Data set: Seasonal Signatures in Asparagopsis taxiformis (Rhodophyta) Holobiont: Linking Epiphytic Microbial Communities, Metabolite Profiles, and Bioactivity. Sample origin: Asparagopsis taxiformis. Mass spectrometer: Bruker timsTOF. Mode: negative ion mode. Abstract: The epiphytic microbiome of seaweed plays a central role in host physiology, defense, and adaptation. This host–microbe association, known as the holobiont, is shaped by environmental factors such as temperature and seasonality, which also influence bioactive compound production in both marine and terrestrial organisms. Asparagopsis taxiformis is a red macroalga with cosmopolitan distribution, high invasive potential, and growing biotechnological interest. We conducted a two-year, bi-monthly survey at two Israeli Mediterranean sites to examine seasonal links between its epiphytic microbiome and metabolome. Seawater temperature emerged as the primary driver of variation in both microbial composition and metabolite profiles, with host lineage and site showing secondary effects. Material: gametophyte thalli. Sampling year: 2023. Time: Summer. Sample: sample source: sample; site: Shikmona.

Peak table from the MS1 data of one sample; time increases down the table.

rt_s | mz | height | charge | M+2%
406 | 400.8678 | 1.3e3 | - | -
409 | 375.3012 | 1.8e3 | - | -
410 | 395.2438 | 4.1e3 | - | -
410 | 323.2227 | 3.7e3 | - | -
411 | 701.3423 | 2.0e3 | - | -
411 | 371.1168 | 1.3e3 | - | -
412 | 411.2752 | 2.2e3 | - | -
413 | 247.1707 | 2.6e3 | - | -
413 | 359.1865 | 2.0e3 | - | -
414 | 457.1259 | 4.0e3 | - | -
414 | 435.1443 | 3.0e3 | - | -
414 | 425.2574 | 2.8e3 | - | -
414 | 369.1721 | 2.3e3 | - | -
414 | 485.2762 | 1.7e3 | - | -
417 | 357.2652 | 2.8e3 | - | -
417 | 589.3236 | 2.3e3 | - | -
418 | 737.4726 | 2.9e3 | - | -
418 | 739.4693 | 2.5e3 | - | -
419 | 431.1836 | 2.1e3 | - | -
420 | 305.2158 | 4.5e3 | - | -
420 | 329.2699 | 1.6e3 | - | -
422 | 337.1658 | 2.3e3 | - | -
422 | 281.2128 | 2.1e3 | - | -
423 | 419.1069 | 2.0e3 | - | -
424 | 705.2930 | 3.3e3 | - | -
424 | 599.2494 | 3.2e3 | - | -
424 | 481.2575 | 2.5e3 | - | -
424 | 633.3494 | 2.3e3 | - | -
426 | 661.3796 | 3.5e3 | - | -
427 | 639.3159 | 4.5e3 | - | -
427 | 271.2282 | 3.0e3 | - | -
427 | 683.3323 | 2.3e3 | - | -
427 | 641.3179 | 2.1e3 | - | -
428 | 445.1246 | 3.0e3 | - | -
428 | 349.2157 | 2.8e3 | - | -
428 | 383.1872 | 2.2e3 | - | -
428 | 407.1878 | 1.7e3 | - | -
429 | 471.1410 | 2.8e3 | - | -
429 | 483.2733 | 2.7e3 | - | -
429 | 449.1588 | 2.6e3 | - | -
431 | 467.1066 | 2.4e3 | - | -
432 | 627.3361 | 3.4e3 | - | -
434 | 415.2257 | 3.4e3 | - | -
434 | 383.2439 | 2.1e3 | - | -
434 | 451.2024 | 1.9e3 | - | -
436 | 335.2225 | 3.4e3 | - | -
436 | 230.8117 | 1.1e3 | - | -
437 | 321.2431 | 1.7e3 | - | -
438 | 409.2611 | 1.3e3 | - | -
441 | 485.2797 | 2.0e3 | - | -
441 | 497.1501 | 1.7e3 | - | -
442 | 675.3564 | 2.9e3 | - | -
442 | 276.7997 | 2.2e3 | - | -
444 | 379.1924 | 4.2e3 | - | -
444 | 679.3378 | 2.6e3 | - | -
444 | 463.1756 | 2.4e3 | - | -
444 | 541.0993 | 2.3e3 | - | -
444 | 283.2285 | 1.9e3 | - | -
444 | 485.1566 | 1.8e3 | - | -
444 | 443.1414 | 1.2e3 | - | -
444 | 217.0031 | 1.2e3 | - | -
445 | 253.2174 | 2.3e3 | - | -
446 | 683.3316 | 2.7e3 | - | -
446 | 307.2281 | 1.6e3 | - | -
447 | 457.7408 | 2.2e3 | - | -
447 | 457.3324 | 2.1e3 | - | -
447 | 447.1399 | 1.9e3 | - | -
448 | 653.3018 | 4.0e3 | - | -
448 | 609.4015 | 3.8e3 | - | -
448 | 331.2281 | 3.1e3 | - | -
448 | 463.2912 | 2.0e3 | - | -
448 | 469.1220 | 1.8e3 | - | -
448 | 288.7788 | 1.4e3 | - | -
448 | 294.9046 | 1.3e3 | - | -
449 | 606.9982 | 3.7e3 | - | -
449 | 297.1867 | 3.2e3 | - | -
449 | 323.2592 | 2.2e3 | - | -
449 | 256.2369 | 1.4e3 | - | -
450 | 657.3857 | 3.8e3 | - | -
452 | 391.2260 | 3.3e3 | - | -
452 | 537.3074 | 2.8e3 | - | -
452 | 351.2550 | 2.2e3 | - | -
452 | 415.2858 | 2.2e3 | - | -
452 | 597.3280 | 2.2e3 | - | -
453 | 719.3686 | 4.4e3 | - | -
453 | 354.3020 | 3.1e3 | - | -
454 | 507.1624 | 1.8e3 | - | -
454 | 379.2500 | 1.4e3 | - | -
455 | 337.2387 | 3.1e3 | - | -
456 | 327.2540 | 3.5e3 | - | -
456 | 369.3010 | 3.2e3 | - | -
456 | 379.1683 | 3.0e3 | - | -
456 | 377.1698 | 2.6e3 | - | -
456 | 399.1516 | 2.2e3 | - | -
458 | 401.1499 | 2.6e3 | - | -
459 | 417.2110 | 2.7e3 | - | -
459 | 393.2651 | 1.9e3 | - | -
460 | 423.9461 | 2.7e3 | - | -
461 | 507.1079 | 1.5e3 | - | -
463 | 267.2333 | 4.1e3 | - | -
463 | 409.2263 | 1.9e3 | - | -
464 | 288.7789 | 1.6e3 | - | -
465 | 179.0563 | 2.8e3 | - | -
465 | 645.3986 | 2.6e3 | - | -
465 | 575.3434 | 1.5e3 | - | -
466 | 539.3229 | 2.4e3 | - | -
466 | 599.3434 | 2.2e3 | - | -
466 | 609.0146 | 1.5e3 | - | -
468 | 403.2624 | 3.3e3 | - | -
469 | 263.1658 | 3.1e3 | - | -
469 | 447.1380 | 2.2e3 | - | -
469 | 425.1565 | 1.9e3 | - | -
470 | 333.2438 | 4.3e3 | - | -
472 | 420.2840 | 2.8e3 | - | -
472 | 811.4326 | 2.3e3 | - | -
472 | 134.8948 | 1.6e3 | - | -
473 | 639.4109 | 3.9e3 | - | -
473 | 247.1703 | 3.4e3 | - | -
474 | 706.5957 | 4.2e3 | - | -
474 | 704.5984 | 4.0e3 | - | -
474 | 603.3383 | 3.8e3 | - | -
474 | 394.3330 | 3.2e3 | - | -
474 | 887.4828 | 1.2e3 | - | -
476 | 717.4068 | 2.4e3 | - | -
476 | 388.1560 | 2.0e3 | - | -
476 | 382.2965 | 1.6e3 | - | -
477 | 617.3546 | 4.0e3 | - | -
478 | 830.5012 | 3.4e3 | - | -
478 | 323.1998 | 2.6e3 | - | -
478 | 383.1747 | 1.9e3 | - | -
480 | 459.3145 | 4.2e3 | - | -
480 | 535.2872 | 4.2e3 | - | -
480 | 573.3261 | 4.2e3 | - | -
480 | 571.2503 | 2.7e3 | - | -
480 | 828.5039 | 2.3e3 | - | -
482 | 395.2799 | 3.6e3 | - | -
482 | 573.2483 | 3.2e3 | - | -
482 | 549.2818 | 2.5e3 | - | -
484 | 353.2344 | 2.0e3 | - | -
485 | 435.3142 | 3.1e3 | - | -
485 | 677.3076 | 2.5e3 | - | -
485 | 323.2595 | 2.4e3 | - | -
486 | 661.3808 | 3.6e3 | - | -
486 | 643.3694 | 1.9e3 | - | -
487 | 619.3702 | 3.4e3 | - | -
488 | 265.2174 | 3.6e3 | - | -
490 | 637.3361 | 4.6e3 | - | -
490 | 863.4639 | 2.5e3 | - | -
490 | 735.2802 | 1.6e3 | - | -
491 | 563.3436 | 4.1e3 | - | -
491 | 553.3143 | 3.3e3 | - | -
493 | 453.2042 | 2.9e3 | - | -
493 | 451.2063 | 2.8e3 | - | -
493 | 489.1818 | 2.8e3 | - | -
493 | 511.2274 | 1.9e3 | - | -
493 | 487.1841 | 1.5e3 | - | -
494 | 681.3615 | 3.7e3 | - | -
494 | 493.2994 | 3.5e3 | - | -
494 | 705.4062 | 3.5e3 | - | -
494 | 559.4218 | 3.0e3 | - | -
494 | 293.2101 | 1.6e3 | - | -
496 | 675.4312 | 2.4e3 | - | -
497 | 311.2594 | 4.1e3 | - | -
497 | 349.2743 | 1.6e3 | - | -
498 | 443.1417 | 2.4e3 | - | -
498 | 471.3478 | 1.4e3 | - | -
500 | 463.0908 | 2.5e3 | - | -
500 | 673.3801 | 2.5e3 | - | -
500 | 485.0721 | 2.2e3 | - | -
501 | 435.2749 | 3.1e3 | - | -
501 | 536.3628 | 2.6e3 | - | -
501 | 857.5248 | 1.5e3 | - | -
502 | 337.2381 | 2.0e3 | - | -
504 | 535.1729 | 2.7e3 | - | -
504 | 325.2750 | 2.3e3 | - | -
504 | 457.3172 | 2.0e3 | - | -
504 | 172.9103 | 1.3e3 | - | -
506 | 633.5276 | 2.5e3 | - | -
506 | 609.4364 | 2.0e3 | - | -
508 | 703.3905 | 2.2e3 | - | -
508 | 669.4204 | 2.2e3 | - | -
509 | 108.9965 | 4.4e3 | - | -
509 | 547.4216 | 3.1e3 | - | -
509 | 871.4907 | 1.8e3 | - | -
511 | 579.3386 | 3.9e3 | - | -
511 | 603.2223 | 3.6e3 | - | -
511 | 525.3430 | 3.4e3 | - | -
511 | 271.2281 | 3.3e3 | - | -
511 | 507.3148 | 2.7e3 | - | -
511 | 343.2676 | 2.6e3 | - | -
511 | 288.7786 | 2.5e3 | - | -
511 | 397.3316 | 1.3e3 | - | -
511 | 429.2479 | 1.2e3 | - | -
512 | 609.5276 | 4.1e3 | 1 | -
512 | 624.9639 | 2.2e3 | - | -
512 | 291.2329 | 2.1e3 | - | -
514 | 635.3647 | 3.1e3 | - | -
515 | 643.3696 | 4.1e3 | - | -
515 | 410.3278 | 2.7e3 | - | -
515 | 277.1814 | 2.3e3 | - | -
